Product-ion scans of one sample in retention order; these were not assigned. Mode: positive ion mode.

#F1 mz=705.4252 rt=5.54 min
# tall [40-100%]
705.423
# short [0-10%]
133.059,702.414,291.217,702.916,177.091,247.189,703.418,89.027,188.082

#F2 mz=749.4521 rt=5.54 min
# tall [40-100%]
749.449
# short [0-10%]
133.059,177.090,746.451,683.420,247.189,747.453,144.049,495.248,89.027

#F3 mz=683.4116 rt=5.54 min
# tall [40-100%]
683.410
# short [0-10%]
177.089,680.902,133.059,680.404,291.218,247.188,681.412,407.200,144.049

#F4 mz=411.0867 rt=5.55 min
# tall [40-100%]
411.087
# short [0-10%]
223.020,371.205,224.018,226.027,358.971,225.023,353.189,136.948,301.053

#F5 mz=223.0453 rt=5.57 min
# tall [40-100%]
208.993,207.013,190.980
# medium [10-40%]
209.992,208.015
# short [0-10%]
210.988,191.980,169.011,192.976,150.999

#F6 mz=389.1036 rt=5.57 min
# tall [40-100%]
225.025,223.045
# medium [10-40%]
299.049,207.013,226.026,281.037,227.021
# short [0-10%]
167.032,149.020,300.049

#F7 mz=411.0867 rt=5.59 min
# tall [40-100%]
411.085
# medium [10-40%]
380.269
# short [0-10%]
121.072,154.961,353.196,276.944,93.037,137.106,381.276,172.974

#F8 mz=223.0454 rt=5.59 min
# tall [40-100%]
208.991,207.013,190.980,84.925,160.978
# medium [10-40%]
208.013,191.981,210.989,145.953,126.935

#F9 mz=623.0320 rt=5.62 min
# tall [40-100%]
623.032,540.004
# medium [10-40%]
477.985,558.016,475.990,393.963,455.982,413.969,415.967
# short [0-10%]
331.943

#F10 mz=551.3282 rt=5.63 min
# tall [40-100%]
551.330
# short [0-10%]
548.318,549.414,445.063,549.306,133.058,446.057,447.055,278.891,89.025

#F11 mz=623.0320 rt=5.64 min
# tall [40-100%]
623.032,540.004
# medium [10-40%]
477.985,558.015,475.989,393.963,455.982,415.966,413.971
# short [0-10%]
541.008

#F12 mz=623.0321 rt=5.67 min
# tall [40-100%]
623.031,540.004
# medium [10-40%]
477.986,558.016,475.990,455.983,393.963,415.965,413.971
# short [0-10%]
541.007

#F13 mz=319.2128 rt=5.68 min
# tall [40-100%]
162.950,180.961,84.926
# medium [10-40%]
319.213,198.975,105.038,119.056,159.091,145.075
# short [0-10%]
171.099

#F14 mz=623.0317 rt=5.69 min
# tall [40-100%]
623.031,540.004
# medium [10-40%]
477.985,558.016,393.964,475.989,455.982
# short [0-10%]
415.966,413.969,541.007

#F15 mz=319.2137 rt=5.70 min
# tall [40-100%]
162.950,180.962
# medium [10-40%]
84.925,198.978,105.038,119.058
# short [0-10%]
91.021,161.107,135.089,169.076

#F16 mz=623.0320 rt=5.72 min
# tall [40-100%]
623.033,540.004
# medium [10-40%]
477.986,558.015,475.990,393.963,455.982,413.971
# short [0-10%]
415.967,541.008

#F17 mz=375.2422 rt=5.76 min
# tall [40-100%]
375.244
# medium [10-40%]
107.981,335.138
# short [0-10%]
373.203,147.094,331.200,214.896,109.978,173.087,180.956

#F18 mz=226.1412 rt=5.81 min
# tall [40-100%]
226.141,134.069
# medium [10-40%]
170.074
# short [0-10%]
135.073,149.096,93.025,106.034,94.025,153.043

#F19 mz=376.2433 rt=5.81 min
# tall [40-100%]
107.981
# medium [10-40%]
376.242,135.090,219.192
# short [0-10%]
95.053,109.977,163.123,237.206,149.108,107.053

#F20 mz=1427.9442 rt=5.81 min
# tall [40-100%]
1427.939
# medium [10-40%]
1425.910
# short [0-10%]
263.186,183.113,723.475,457.276,1424.937,223.157,670.462,311.248

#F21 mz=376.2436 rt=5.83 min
# tall [40-100%]
107.981
# medium [10-40%]
376.241,219.190
# short [0-10%]
95.052,135.090,109.976,97.068,310.192,93.037,237.208

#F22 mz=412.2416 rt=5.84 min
# tall [40-100%]
380.269,412.244
# medium [10-40%]
332.248,381.271,145.075,159.095
# short [0-10%]
333.246,148.994,157.078,197.114

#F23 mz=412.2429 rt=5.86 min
# tall [40-100%]
380.267,412.241
# medium [10-40%]
332.244,381.266,159.096
# short [0-10%]
133.078,105.038,109.073,131.060,373.217

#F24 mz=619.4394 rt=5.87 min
# tall [40-100%]
540.004,619.440
# medium [10-40%]
477.985,558.015,475.990,393.962,455.983,415.965,413.970,541.007

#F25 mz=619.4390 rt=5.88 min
# tall [40-100%]
540.004,619.439
# medium [10-40%]
477.985,558.016,475.989,393.964,455.982,413.971,415.965,331.943

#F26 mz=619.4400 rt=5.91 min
# tall [40-100%]
619.439,540.005
# medium [10-40%]
477.985,558.014,393.963,475.990,455.983
# short [0-10%]
415.966,413.970,331.942

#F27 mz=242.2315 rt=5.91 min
# tall [40-100%]
84.926,242.231
# medium [10-40%]
180.963,162.950,102.940
# short [0-10%]
134.951,198.973,152.964,102.060,85.034

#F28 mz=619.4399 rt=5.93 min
# tall [40-100%]
540.004,619.440
# medium [10-40%]
477.985,558.014,455.982,475.991,393.963,415.965,413.970,331.944

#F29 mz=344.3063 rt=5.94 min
# tall [40-100%]
342.261,106.055,283.249
# medium [10-40%]
88.042,341.255,95.052,326.296
# short [0-10%]
83.051,109.037,344.307

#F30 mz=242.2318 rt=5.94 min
# tall [40-100%]
242.230,84.926
# medium [10-40%]
180.962,162.951,102.938,198.976
# short [0-10%]
152.964,116.079,134.952,120.951

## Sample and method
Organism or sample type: Rivulariaceae (cyanobacteria)
MS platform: maXis
Study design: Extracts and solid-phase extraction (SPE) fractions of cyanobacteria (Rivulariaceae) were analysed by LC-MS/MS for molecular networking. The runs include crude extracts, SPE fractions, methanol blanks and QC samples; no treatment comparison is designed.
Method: C18 reversed phase LC-MS/MS, maXis Q-TOF, ESI
Title: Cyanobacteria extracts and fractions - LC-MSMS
